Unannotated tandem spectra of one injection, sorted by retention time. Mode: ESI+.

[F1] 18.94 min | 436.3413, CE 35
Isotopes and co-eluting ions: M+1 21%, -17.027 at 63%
LARGE (>25%):
391.195
MEDIUM (5-25%):
421.928
SMALL (<5%):
418.735, 394.733, 377.386, 424.782, 389.054, 233.209

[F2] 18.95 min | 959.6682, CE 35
LARGE (>25%):
285.366, 684.255, 613.902

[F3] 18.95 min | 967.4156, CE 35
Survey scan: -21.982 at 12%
LARGE (>25%):
912.220, 612.622, 733.682, 296.768
MEDIUM (5-25%):
949.535, 920.183

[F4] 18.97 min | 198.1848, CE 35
LARGE (>25%):
96.949, 110.959, 156.906, 83.005, 121.025, 180.074, 93.022, 106.970, 114.109, 100.116, 95.071
MEDIUM (5-25%):
85.864, 142.104, 124.981, 78.995, 168.007, 83.987, 135.023, 112.842, 72.058, 109.033, 67.049, 139.176, 155.905, 107.950, 84.873, 163.938
SMALL (<5%):
181.160, 161.151, 95.909, 152.001, 170.861

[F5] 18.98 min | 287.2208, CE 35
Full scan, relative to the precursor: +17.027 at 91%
LARGE (>25%):
269.182, 245.832, 174.995, 241.072, 227.017, 187.095, 243.031, 225.154, 270.297, 198.861, 222.967, 259.100
MEDIUM (5-25%):
189.078, 231.051, 184.998, 200.213, 203.225, 167.880, 242.228, 214.156, 253.177, 148.996, 175.846, 111.091, 271.191, 257.993, 246.900, 191.202, 217.168, 226.136

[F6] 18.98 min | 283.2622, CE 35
LARGE (>25%):
265.218, 247.048
MEDIUM (5-25%):
149.095, 133.162, 260.260, 177.019, 237.044, 165.045, 171.142, 213.138, 181.099, 238.910, 173.207, 109.147, 155.074
SMALL (<5%):
124.937, 120.903, 95.121, 248.004

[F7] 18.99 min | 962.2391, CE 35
LARGE (>25%):
932.198, 939.282, 289.289

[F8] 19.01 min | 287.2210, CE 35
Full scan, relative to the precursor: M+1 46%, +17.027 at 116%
LARGE (>25%):
225.101, 269.070, 175.023, 251.296, 123.073, 246.815, 188.949, 266.841, 246.049
MEDIUM (5-25%):
187.015, 243.154, 210.866, 241.100, 252.241, 255.186, 184.936, 193.143, 205.011, 161.177, 214.186, 199.170, 203.182, 223.074, 244.985, 259.026, 157.153, 227.204

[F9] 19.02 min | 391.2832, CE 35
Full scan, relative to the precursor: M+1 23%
LARGE (>25%):
279.821, 149.987, 279.047, 167.025, 149.009, 261.845, 168.129
MEDIUM (5-25%):
383.299, 368.898, 346.994, 375.006, 260.153, 356.654, 271.036, 200.987
SMALL (<5%):
174.980, 234.147, 351.110, 364.871

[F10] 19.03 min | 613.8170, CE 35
LARGE (>25%):
355.372, 576.249, 397.396, 269.217, 581.639
MEDIUM (5-25%):
455.374, 358.191, 596.227

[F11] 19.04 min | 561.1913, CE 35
LARGE (>25%):
546.402, 551.987, 542.859, 503.656, 525.267, 304.185, 520.001
MEDIUM (5-25%):
536.623, 549.990, 506.042, 453.429

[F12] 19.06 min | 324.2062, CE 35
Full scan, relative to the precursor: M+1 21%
LARGE (>25%):
268.177
SMALL (<5%):
212.138

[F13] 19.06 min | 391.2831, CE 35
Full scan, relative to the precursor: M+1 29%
LARGE (>25%):
149.062, 280.000, 278.972, 167.076
MEDIUM (5-25%):
149.908, 261.817, 167.982, 261.170, 351.098, 251.116, 302.293
SMALL (<5%):
178.938, 321.115, 373.911, 364.006

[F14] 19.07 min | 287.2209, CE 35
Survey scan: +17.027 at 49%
LARGE (>25%):
246.029, 225.076, 269.049, 227.973, 199.850, 160.850, 193.021
MEDIUM (5-25%):
125.028

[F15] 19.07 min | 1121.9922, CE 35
LARGE (>25%):
990.012, 878.035, 890.006, 1121.979, 891.053
MEDIUM (5-25%):
667.243, 990.979, 790.194, 970.150, 879.104, 767.017, 778.183, 440.954, 432.074, 780.277, 679.242, 1108.374
SMALL (<5%):
678.320, 778.802, 858.202, 1092.312, 1078.829, 970.806, 746.047, 766.280, 545.799, 994.481

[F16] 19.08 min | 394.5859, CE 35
LARGE (>25%):
383.759, 353.244, 377.260, 338.826, 365.174, 296.365
MEDIUM (5-25%):
186.954, 157.162, 276.029, 297.946, 310.848, 363.224, 209.200, 367.182, 249.187, 318.977, 376.013, 380.309, 348.013

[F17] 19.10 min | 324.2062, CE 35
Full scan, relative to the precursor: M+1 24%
LARGE (>25%):
268.184
SMALL (<5%):
212.186

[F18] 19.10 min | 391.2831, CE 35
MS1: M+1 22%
LARGE (>25%):
148.961, 279.937, 150.074, 166.880, 167.797, 260.707
MEDIUM (5-25%):
259.191, 351.111, 278.894, 113.154, 204.776, 347.127, 333.139, 257.188, 297.195, 315.061
SMALL (<5%):
316.073, 352.271, 373.933, 361.148, 317.660, 332.169, 346.365, 251.107

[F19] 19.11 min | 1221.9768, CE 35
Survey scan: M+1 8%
LARGE (>25%):
1090.081, 878.108
MEDIUM (5-25%):
990.021, 878.934, 890.147, 978.156, 991.113, 1091.143, 891.297, 763.770, 979.004, 858.376, 958.224, 461.266, 563.096
SMALL (<5%):
484.069, 777.887, 667.305, 1083.887, 1070.251, 886.134

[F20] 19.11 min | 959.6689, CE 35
LARGE (>25%):
942.175
MEDIUM (5-25%):
941.323, 456.647

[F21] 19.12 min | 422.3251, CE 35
LARGE (>25%):
390.943, 380.757
MEDIUM (5-25%):
296.280, 403.450, 404.468, 375.896, 408.306, 254.123, 310.190, 163.886, 333.904
SMALL (<5%):
309.335

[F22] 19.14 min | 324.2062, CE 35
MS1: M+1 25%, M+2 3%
LARGE (>25%):
268.134
SMALL (<5%):
212.106

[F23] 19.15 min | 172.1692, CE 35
LARGE (>25%):
130.908, 154.042
MEDIUM (5-25%):
155.032
SMALL (<5%):
136.035

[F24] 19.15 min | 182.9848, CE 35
LARGE (>25%):
141.831
SMALL (<5%):
159.882

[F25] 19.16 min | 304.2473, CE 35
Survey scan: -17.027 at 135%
LARGE (>25%):
286.700, 262.978
MEDIUM (5-25%):
263.974, 255.097
SMALL (<5%):
280.782, 283.225, 273.996, 258.020, 268.234, 281.746, 182.974

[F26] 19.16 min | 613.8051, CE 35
LARGE (>25%):
600.725, 219.785

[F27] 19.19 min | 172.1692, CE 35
LARGE (>25%):
130.916, 153.994
MEDIUM (5-25%):
155.080, 145.094, 125.898, 148.989, 129.933
SMALL (<5%):
88.928, 102.034

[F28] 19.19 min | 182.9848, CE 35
LARGE (>25%):
141.872
SMALL (<5%):
159.667

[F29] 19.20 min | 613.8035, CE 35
LARGE (>25%):
596.756, 595.742, 473.157, 343.226, 507.200, 540.229, 356.220, 488.698
MEDIUM (5-25%):
575.348

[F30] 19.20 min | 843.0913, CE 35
LARGE (>25%):
746.534, 824.627, 784.387, 370.801, 806.469, 490.043
MEDIUM (5-25%):
599.148

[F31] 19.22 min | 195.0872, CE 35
LARGE (>25%):
138.049
MEDIUM (5-25%):
177.031, 153.850
SMALL (<5%):
137.014

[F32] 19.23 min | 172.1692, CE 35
LARGE (>25%):
130.911
MEDIUM (5-25%):
112.844, 154.014, 155.092, 162.837
SMALL (<5%):
129.848

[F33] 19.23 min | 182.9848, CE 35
LARGE (>25%):
141.848
SMALL (<5%):
159.801

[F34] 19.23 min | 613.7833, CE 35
LARGE (>25%):
596.223, 455.245, 282.295, 473.239, 516.811, 595.315, 590.010
MEDIUM (5-25%):
600.820, 330.219

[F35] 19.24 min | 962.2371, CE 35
LARGE (>25%):
944.847

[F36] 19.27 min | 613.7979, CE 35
LARGE (>25%):
269.133, 604.735, 568.076, 584.955, 596.516, 590.253, 567.404, 307.322, 592.828, 221.819, 576.250
MEDIUM (5-25%):
415.271, 594.867, 301.183, 557.757, 422.448

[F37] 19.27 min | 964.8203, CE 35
LARGE (>25%):
917.183, 934.475

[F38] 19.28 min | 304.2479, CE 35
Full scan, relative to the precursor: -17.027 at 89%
LARGE (>25%):
286.872, 262.771
MEDIUM (5-25%):
263.935, 280.820
SMALL (<5%):
199.241, 259.027, 258.044, 211.880, 223.240

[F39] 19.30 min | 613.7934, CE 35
LARGE (>25%):
605.485, 326.107, 383.657, 397.007, 583.936, 455.340
MEDIUM (5-25%):
567.518, 570.024, 523.749

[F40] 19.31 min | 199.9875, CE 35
LARGE (>25%):
158.945
SMALL (<5%):
182.094

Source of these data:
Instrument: LTQ-FT (Thermo Fisher Scientific)
Sample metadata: blank or medium control
Title: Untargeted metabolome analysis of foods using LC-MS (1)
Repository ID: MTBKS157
